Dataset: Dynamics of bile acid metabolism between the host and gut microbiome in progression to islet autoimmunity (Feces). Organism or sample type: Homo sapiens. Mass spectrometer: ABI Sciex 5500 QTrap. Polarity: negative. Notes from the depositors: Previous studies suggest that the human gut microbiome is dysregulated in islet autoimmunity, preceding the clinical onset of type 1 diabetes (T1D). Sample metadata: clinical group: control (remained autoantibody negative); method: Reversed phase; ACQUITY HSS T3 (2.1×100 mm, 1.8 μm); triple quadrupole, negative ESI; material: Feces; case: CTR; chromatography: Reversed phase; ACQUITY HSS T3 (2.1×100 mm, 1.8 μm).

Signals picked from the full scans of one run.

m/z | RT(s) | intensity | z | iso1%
106.904 | 234 | 1.1e2 | - | -
106.904 | 247 | 8.8e1 | - | -
74.002 | 250 | 8.4e1 | - | -
106.904 | 253 | 9.5e1 | - | -
106.902 | 254 | 9.7e1 | - | -
74.002 | 259 | 6.3e1 | - | -
74.002 | 268 | 8.4e1 | - | -
106.903 | 269 | 1.7e2 | - | -
106.904 | 269 | 9.5e1 | - | -
106.903 | 281 | 2.0e2 | - | -
106.902 | 281 | 1.7e2 | - | -
106.900 | 281 | 1.4e2 | - | -
74.002 | 281 | 7.7e1 | - | -
106.904 | 282 | 2.0e2 | - | -
106.905 | 282 | 1.9e2 | - | -
80.002 | 291 | 6.6e2 | - | -
80.002 | 295 | 4.8e2 | - | -
106.902 | 297 | 8.1e1 | - | -
74.002 | 309 | 7.7e1 | - | -
80.002 | 310 | 5.4e2 | - | -
106.906 | 317 | 1.2e2 | - | -
106.905 | 318 | 1.2e2 | - | -
74.003 | 318 | 9.0e1 | - | -
80.002 | 329 | 3.4e2 | - | -
74.005 | 329 | 1.4e2 | - | -
106.905 | 330 | 1.5e2 | - | -
106.901 | 330 | 1.4e2 | - | -
74.004 | 334 | 3.1e2 | - | -
74.003 | 335 | 9.0e1 | - | -
106.906 | 337 | 7.8e1 | - | -
106.907 | 350 | 7.3e1 | - | -
74.007 | 354 | 1.2e4 | - | -
74.008 | 354 | 1.1e4 | - | -
74.006 | 354 | 1.1e4 | - | -
74.005 | 354 | 1.1e4 | - | -
74.004 | 355 | 1.1e4 | - | -
80.003 | 355 | 6.4e2 | - | -
106.900 | 355 | 3.0e2 | - | -
106.907 | 360 | 7.3e1 | - | -
74.009 | 365 | 1.4e2 | - | -
106.901 | 369 | 1.1e2 | - | -
80.003 | 377 | 6.0e2 | - | -
106.900 | 382 | 5.4e2 | - | -
106.907 | 384 | 1.2e2 | - | -
74.008 | 384 | 1.8e2 | - | -
74.007 | 392 | 2.6e2 | - | -
74.009 | 393 | 1.2e2 | - | -
74.006 | 394 | 1.4e2 | - | -
74.008 | 394 | 1.2e2 | - | -
74.008 | 401 | 8.6e1 | - | -
331.200 | 407 | 3.9e1 | - | -
74.009 | 409 | 1.1e2 | - | -
80.004 | 413 | 3.5e2 | - | -
331.200 | 419 | 3.9e1 | - | -
74.010 | 421 | 1.4e2 | - | -
74.011 | 429 | 1.5e2 | - | -
331.200 | 432 | 1.7e2 | - | -
80.004 | 434 | 6.1e2 | - | -
74.010 | 439 | 1.1e2 | - | -
74.012 | 443 | 9.2e1 | - | -
331.200 | 443 | 6.8e1 | - | -
74.012 | 450 | 9.2e1 | - | -
74.012 | 459 | 4.6e1 | - | -
74.011 | 470 | 1.6e2 | - | -
74.012 | 471 | 1.5e2 | - | -
74.012 | 489 | 6.9e1 | - | -
387.201 | 493 | 5.7e2 | - | -
387.200 | 493 | 3.2e2 | - | -
74.012 | 495 | 8.4e1 | - | -
387.200 | 502 | 1.2e2 | - | -
74.003 | 504 | 6.5e3 | - | -
387.201 | 509 | 2.9e2 | - | -
80.005 | 519 | 1.1e3 | - | -
387.201 | 519 | 9.8e2 | - | -
387.200 | 519 | 6.4e2 | - | -
371.200 | 519 | 4.4e2 | - | -
123.100 | 525 | 2.0e2 | - | -
74.003 | 528 | 1.8e2 | - | -
371.200 | 537 | 4.3e3 | - | -
387.201 | 538 | 1.5e3 | - | -
375.300 | 544 | 4.1e1 | - | -
123.100 | 553 | 1.6e4 | - | -
371.200 | 554 | 3.0e2 | - | -
375.300 | 563 | 2.0e2 | - | -
74.004 | 566 | 1.2e2 | - | -
74.004 | 580 | 2.2e2 | - | -
74.005 | 581 | 2.2e2 | - | -
124.002 | 581 | 2.2e2 | - | -
375.300 | 582 | 2.9e3 | - | -
375.301 | 583 | 2.7e3 | - | -
74.004 | 594 | 1.5e2 | - | -
74.005 | 598 | 9.9e1 | - | -
389.200 | 601 | 9.2e2 | - | -
375.301 | 604 | 5.7e1 | - | -
124.002 | 609 | 1.1e3 | - | -
74.005 | 612 | 1.4e2 | - | -
389.200 | 620 | 1.2e3 | - | -
74.005 | 620 | 1.8e2 | - | -
74.005 | 622 | 1.8e2 | - | -
375.301 | 625 | 5.7e1 | - | -
391.304 | 629 | 6.1e4 | - | -
391.300 | 629 | 5.8e4 | - | -
124.002 | 631 | 1.2e2 | - | -
389.200 | 635 | 1.8e4 | - | -
391.300 | 648 | 4.5e4 | - | -
391.304 | 648 | 4.3e4 | - | -
391.305 | 648 | 4.2e4 | - | -
343.200 | 658 | 5.2e3 | - | -
395.300 | 669 | 1.3e5 | - | -
391.300 | 670 | 3.5e5 | - | -
391.305 | 670 | 3.5e5 | - | -
391.303 | 670 | 3.5e5 | - | -
74.002 | 672 | 1.8e2 | - | -
347.100 | 673 | 1.5e3 | - | -
343.200 | 680 | 5.2e2 | - | -
74.002 | 697 | 2.6e2 | - | -
391.303 | 702 | 2.8e5 | - | -
347.100 | 706 | 1.2e4 | - | -
343.200 | 707 | 1.0e5 | - | -
74.002 | 716 | 2.8e4 | - | -
391.306 | 731 | 2.5e5 | - | -
391.307 | 731 | 2.5e5 | - | -
391.308 | 731 | 2.4e5 | - | -
389.300 | 748 | 8.3e4 | - | -
391.307 | 756 | 2.9e6 | - | -
391.308 | 756 | 2.9e6 | - | -
391.306 | 757 | 2.8e6 | - | -
389.300 | 773 | 1.6e5 | - | -
391.302 | 869 | 1.3e4 | - | -
391.302 | 884 | 8.3e4 | - | -
391.301 | 884 | 2.2e4 | - | -
395.302 | 894 | 3.7e4 | - | -
391.302 | 895 | 4.8e5 | - | -
391.301 | 896 | 9.9e4 | - | -
375.300 | 1062 | 2.2e4 | - | -
379.300 | 1079 | 1.5e5 | - | -
375.300 | 1081 | 3.2e6 | - | -
